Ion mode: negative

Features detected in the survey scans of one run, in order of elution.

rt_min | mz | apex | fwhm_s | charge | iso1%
16.85 | 479.335 | 5.2e1 | 5 | - | -
16.85 | 913.669 | 5.2e1 | 11 | - | -
16.85 | 805.603 | 4.6e1 | 6 | - | -
16.85 | 1036.783 | 2.9e1 | 3 | - | -
16.85 | 719.544 | 2.8e1 | 6 | - | -
16.85 | 383.190 | 2.6e1 | 3 | - | -
16.85 | 709.524 | 2.3e1 | 5 | - | -
16.85 | 995.742 | 2.2e1 | 6 | - | -
16.85 | 1179.857 | 2.1e1 | 4 | - | -
16.86 | 699.504 | 8.5e1 | 14 | - | -
16.86 | 199.807 | 6.1e1 | 11 | - | -
16.86 | 527.433 | 4.7e1 | 4 | - | -
16.86 | 904.679 | 4.5e1 | 18 | - | -
16.86 | 795.601 | 3.9e1 | 4 | - | -
16.86 | 790.548 | 3.0e1 | 6 | - | -
16.86 | 1087.761 | 2.3e1 | 3 | - | -
16.86 | 779.637 | 2.1e1 | 4 | - | -
16.87 | 727.502 | 6.1e1 | 4 | - | -
16.87 | 466.341 | 4.9e1 | 3 | - | -
16.87 | 900.649 | 4.4e1 | 3 | - | -
16.87 | 919.678 | 3.7e1 | 6 | - | -
16.87 | 565.437 | 2.7e1 | 9 | - | -
16.87 | 735.561 | 2.6e1 | 5 | - | -
16.87 | 925.225 | 2.1e1 | 7 | - | -
16.87 | 1097.800 | 1.4e1 | 4 | - | -
16.88 | 452.326 | 7.4e1 | 4 | - | -
16.88 | 1091.809 | 6.0e1 | 23 | - | -
16.88 | 132.868 | 4.0e1 | 24 | - | -
16.88 | 1066.764 | 3.5e1 | 5 | - | -
16.89 | 585.391 | 5.4e1 | 6 | - | -
16.89 | 117.924 | 5.1e1 | 12 | - | -
16.89 | 829.603 | 4.5e1 | 8 | - | -
16.89 | 667.498 | 3.4e1 | 16 | - | -
16.89 | 701.492 | 3.1e1 | 8 | - | -
16.89 | 1047.750 | 3.0e1 | 7 | - | -
16.89 | 922.664 | 2.4e1 | 5 | - | -
16.89 | 1438.040 | 2.2e1 | 5 | - | -
16.89 | 1147.815 | 2.2e1 | 5 | - | -
16.90 | 761.632 | 2.3e1 | 4 | - | -
16.90 | 1137.835 | 2.0e1 | 6 | - | -
16.90 | 713.196 | 1.8e1 | 5 | - | -
16.90 | 941.723 | 5.5e1 | 7 | - | -
16.90 | 613.452 | 3.9e1 | 4 | - | -
16.90 | 898.660 | 3.0e1 | 4 | - | -
16.91 | 927.688 | 3.7e1 | 4 | - | -
16.91 | 528.444 | 1.8e1 | 7 | - | -
16.92 | 897.691 | 3.6e1 | 4 | - | -
16.92 | 1007.744 | 3.3e1 | 6 | - | -
16.92 | 1037.750 | 2.4e1 | 7 | - | -
16.92 | 940.712 | 2.2e1 | 4 | - | -
16.92 | 677.386 | 2.2e1 | 7 | - | -
16.92 | 760.584 | 1.5e1 | 3 | - | -
16.92 | 525.388 | 1.4e1 | 5 | - | -
16.93 | 831.613 | 5.2e1 | 7 | - | -
16.93 | 993.715 | 3.8e1 | 8 | - | -
16.93 | 496.327 | 3.4e1 | 6 | - | -
16.93 | 118.899 | 2.3e1 | 10 | - | -
16.93 | 1149.851 | 2.1e1 | 5 | - | -
16.93 | 1183.826 | 2.0e1 | 5 | - | -
16.93 | 1439.000 | 1.9e1 | 7 | - | -
16.93 | 949.671 | 1.9e1 | 4 | - | -
16.93 | 1179.831 | 1.8e1 | 5 | - | -
16.94 | 845.606 | 4.3e1 | 4 | - | -
16.95 | 577.447 | 8.1e1 | 8 | 1 | 39
16.95 | 1065.777 | 5.3e1 | 6 | 1 | 52
16.95 | 599.381 | 4.7e1 | 4 | - | -
16.95 | 944.737 | 4.1e1 | 4 | - | -
16.95 | 1105.795 | 3.6e1 | 11 | - | -
16.95 | 1136.864 | 2.1e1 | 5 | - | -
16.95 | 1125.780 | 2.0e1 | 6 | - | -
16.95 | 763.571 | 1.7e1 | 4 | - | -
16.95 | 628.431 | 1.5e1 | 6 | - | -
16.95 | 452.339 | 6.4e1 | 4 | - | -
16.95 | 886.685 | 4.2e1 | 4 | - | -
16.95 | 527.443 | 3.4e1 | 4 | - | -
16.95 | 533.458 | 3.4e1 | 9 | - | -
16.95 | 830.621 | 2.7e1 | 4 | - | -
16.96 | 859.598 | 7.4e1 | 4 | - | -
16.96 | 789.570 | 3.7e1 | 5 | - | -
16.97 | 135.898 | 3.9e1 | 5 | - | -
16.97 | 947.683 | 2.4e1 | 4 | - | -
16.97 | 1094.791 | 2.1e1 | 3 | - | -
16.97 | 807.636 | 1.9e1 | 7 | - | -
16.98 | 1091.833 | 4.9e1 | 4 | 1 | 92
16.98 | 714.508 | 3.6e1 | 3 | - | -
16.98 | 932.687 | 2.7e1 | 3 | - | -
16.98 | 787.562 | 2.4e1 | 3 | - | -
16.98 | 1137.842 | 1.8e1 | 4 | - | -
16.98 | 1083.779 | 1.6e1 | 6 | - | -
16.99 | 685.509 | 6.7e1 | 3 | 1 | 45
16.99 | 900.667 | 4.1e1 | 5 | - | -
16.99 | 1133.827 | 3.6e1 | 4 | - | -
16.99 | 905.681 | 3.1e1 | 4 | - | -
16.99 | 349.236 | 2.6e1 | 8 | - | -
16.99 | 1022.738 | 2.4e1 | 5 | - | -
16.99 | 395.255 | 2.4e1 | 13 | - | -
16.99 | 721.518 | 1.7e1 | 5 | - | -
16.99 | 137.895 | 1.7e1 | 7 | - | -
17.00 | 1440.018 | 3.2e1 | 5 | - | -
17.00 | 1161.804 | 1.7e1 | 3 | - | -
17.01 | 914.678 | 3.6e1 | 11 | - | -
17.01 | 1036.740 | 3.1e1 | 4 | - | -
17.01 | 801.603 | 2.8e1 | 4 | - | -
17.01 | 1034.764 | 2.0e1 | 6 | - | -
17.01 | 1151.846 | 1.9e1 | 5 | - | -
17.01 | 249.150 | 1.7e1 | 5 | - | -
17.01 | 199.803 | 5.6e1 | 7 | - | -
17.01 | 941.722 | 4.1e1 | 4 | - | -
17.01 | 1072.771 | 2.2e1 | 3 | - | -
17.01 | 790.546 | 1.9e1 | 4 | - | -
17.02 | 1107.811 | 2.3e1 | 3 | - | -
17.02 | 818.570 | 1.5e1 | 5 | - | -
17.02 | 1097.811 | 1.3e1 | 6 | - | -
17.03 | 860.602 | 5.5e1 | 6 | - | -
17.03 | 991.735 | 5.1e1 | 6 | - | -
17.03 | 671.509 | 4.9e1 | 3 | - | -
17.03 | 1134.823 | 3.3e1 | 11 | - | -
17.03 | 979.700 | 2.7e1 | 11 | - | -
17.03 | 1116.798 | 1.7e1 | 8 | - | -
17.04 | 585.367 | 5.6e1 | 5 | 1 | 59
17.04 | 942.736 | 3.3e1 | 9 | - | -
17.04 | 994.721 | 2.3e1 | 3 | - | -
17.05 | 929.686 | 7.4e1 | 4 | - | -
17.05 | 685.500 | 7.2e1 | 7 | - | -
17.05 | 1065.779 | 6.6e1 | 17 | - | -
17.05 | 815.618 | 3.9e1 | 5 | - | -
17.05 | 711.506 | 3.6e1 | 5 | - | -
17.05 | 1094.834 | 2.6e1 | 5 | - | -
17.05 | 1089.772 | 2.6e1 | 5 | - | -
17.05 | 832.587 | 2.5e1 | 5 | - | -
17.05 | 940.681 | 2.4e1 | 2 | - | -
17.05 | 777.588 | 2.3e1 | 5 | - | -
17.05 | 869.623 | 1.7e1 | 5 | - | -
17.05 | 201.796 | 1.6e1 | 4 | - | -
17.06 | 1120.841 | 8.1e1 | 15 | - | -
17.06 | 468.344 | 5.9e1 | 5 | - | -
17.06 | 117.923 | 5.8e1 | 33 | - | -
17.06 | 199.851 | 4.6e1 | 14 | - | -
17.06 | 900.660 | 3.1e1 | 6 | - | -
17.06 | 797.607 | 3.0e1 | 7 | - | -
17.06 | 1103.807 | 2.2e1 | 5 | - | -
17.06 | 1137.809 | 2.2e1 | 3 | - | -
17.06 | 739.558 | 1.8e1 | 4 | - | -
17.06 | 1043.762 | 1.5e1 | 4 | - | -
17.06 | 885.666 | 7.3e1 | 27 | - | -
17.06 | 943.746 | 6.6e1 | 5 | - | -
17.06 | 926.664 | 4.3e1 | 8 | - | -
17.06 | 1048.751 | 3.7e1 | 4 | - | -
17.06 | 946.681 | 2.7e1 | 4 | - | -
17.06 | 713.181 | 2.5e1 | 3 | - | -
17.06 | 959.730 | 2.2e1 | 3 | - | -
17.06 | 264.169 | 2.0e1 | 7 | - | -
17.06 | 1161.843 | 1.8e1 | 3 | - | -
17.07 | 1121.825 | 6.4e1 | 15 | 1 | 46
17.07 | 395.243 | 1.9e1 | 5 | - | -
17.08 | 927.686 | 4.1e1 | 15 | - | -
17.08 | 1005.738 | 3.9e1 | 7 | - | -
17.08 | 872.664 | 3.6e1 | 11 | - | -
17.09 | 713.500 | 6.3e1 | 6 | - | -
17.09 | 627.448 | 5.7e1 | 5 | - | -
17.09 | 977.691 | 4.3e1 | 5 | - | -
17.09 | 1021.732 | 3.8e1 | 3 | - | -
17.09 | 951.682 | 2.8e1 | 6 | - | -
17.09 | 806.622 | 2.7e1 | 3 | - | -
17.09 | 653.462 | 2.5e1 | 4 | - | -
17.09 | 969.728 | 2.3e1 | 5 | - | -
17.09 | 1072.765 | 2.1e1 | 4 | - | -
17.10 | 677.404 | 3.2e1 | 5 | - | -
17.10 | 1123.847 | 2.2e1 | 6 | - | -
17.10 | 265.151 | 1.7e1 | 5 | - | -
17.11 | 845.613 | 5.4e1 | 3 | - | -
17.11 | 681.517 | 4.3e1 | 15 | - | -
17.11 | 1179.850 | 3.5e1 | 3 | - | -
17.11 | 691.532 | 2.4e1 | 4 | - | -
17.11 | 1008.732 | 1.9e1 | 9 | - | -
17.11 | 293.173 | 1.7e1 | 3 | - | -
17.12 | 991.730 | 5.0e1 | 3 | - | -
17.12 | 909.674 | 2.5e1 | 3 | - | -
17.12 | 957.720 | 2.1e1 | 4 | - | -
17.12 | 958.685 | 2.1e1 | 8 | - | -
17.12 | 1440.029 | 5.0e1 | 10 | 1 | 106
17.12 | 831.597 | 4.7e1 | 9 | - | -
17.12 | 1019.741 | 3.6e1 | 6 | - | -
17.12 | 1115.795 | 2.5e1 | 5 | - | -
17.12 | 1031.762 | 1.8e1 | 4 | - | -
17.12 | 956.709 | 1.5e1 | 5 | - | -
17.13 | 787.554 | 6.8e1 | 6 | - | -
17.13 | 773.584 | 4.2e1 | 3 | - | -
17.13 | 992.756 | 3.5e1 | 4 | - | -
17.13 | 118.902 | 3.1e1 | 8 | - | -
17.13 | 1122.840 | 3.0e1 | 6 | - | -
17.13 | 539.287 | 2.8e1 | 3 | - | -
17.13 | 692.524 | 1.5e1 | 3 | - | -
17.14 | 1052.802 | 7.7e1 | 18 | - | -
17.14 | 914.666 | 4.2e1 | 5 | - | -
17.14 | 132.871 | 3.9e1 | 3 | - | -
17.14 | 725.520 | 3.5e1 | 4 | - | -
17.14 | 713.179 | 2.9e1 | 7 | - | -
17.14 | 1106.807 | 2.8e1 | 4 | - | -
17.14 | 1076.751 | 1.5e1 | 3 | - | -
